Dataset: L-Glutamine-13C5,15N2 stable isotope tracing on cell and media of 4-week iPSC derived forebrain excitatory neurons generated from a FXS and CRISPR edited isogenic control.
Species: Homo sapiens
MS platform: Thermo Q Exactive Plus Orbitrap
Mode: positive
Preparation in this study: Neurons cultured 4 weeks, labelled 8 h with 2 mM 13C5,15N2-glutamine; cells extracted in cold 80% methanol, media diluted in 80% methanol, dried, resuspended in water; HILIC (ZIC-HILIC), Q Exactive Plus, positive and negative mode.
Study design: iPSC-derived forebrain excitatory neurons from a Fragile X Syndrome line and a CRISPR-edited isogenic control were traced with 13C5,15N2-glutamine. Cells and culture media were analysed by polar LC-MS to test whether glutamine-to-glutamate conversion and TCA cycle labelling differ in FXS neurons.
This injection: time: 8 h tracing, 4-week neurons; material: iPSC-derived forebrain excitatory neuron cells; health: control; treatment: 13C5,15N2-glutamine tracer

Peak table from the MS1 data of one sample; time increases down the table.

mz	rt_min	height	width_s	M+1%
235.080	2.67	8.6e4	38	-
269.211	2.67	4.6e4	7	-
128.954	2.69	5.1e5	30	-
222.053	2.69	1.8e5	16	-
198.053	2.69	1.5e5	16	-
124.076	2.69	1.3e5	23	-
144.138	2.69	1.3e5	142	-
249.135	2.69	1.2e5	20	-
226.084	2.69	8.1e4	6	-
176.093	2.69	4.8e4	12	-
137.082	2.72	2.1e5	64	-
255.145	2.72	1.9e5	19	-
339.149	2.72	1.9e5	25	-
89.108	2.72	1.2e5	33	-
175.098	2.72	1.2e5	87	-
117.066	2.72	8.6e4	54	-
108.056	2.72	7.5e4	17	-
136.112	2.72	6.1e4	23	-
74.061	2.74	7.2e5	62	-
101.071	2.74	3.1e5	36	-
142.098	2.74	8.5e4	59	-
193.109	2.74	8.5e4	58	-
130.098	2.74	8.2e4	39	-
150.128	2.74	8.0e4	38	-
96.056	2.74	7.9e4	10	-
189.123	2.74	5.0e4	26	-
85.077	2.76	3.1e5	71	-
138.066	2.76	2.5e5	36	-
138.091	2.76	2.4e5	22	-
163.098	2.76	2.0e5	65	-
134.071	2.76	1.4e5	62	-
137.065	2.76	1.3e5	36	-
150.103	2.76	1.3e5	58	-
360.127	2.76	1.2e5	17	-
162.058	2.76	1.1e5	25	-
82.066	2.76	1.0e5	145	-
84.056	2.76	9.0e4	62	-
89.060	2.76	8.1e4	46	-
165.077	2.76	7.5e4	29	-
159.077	2.76	6.9e4	20	-
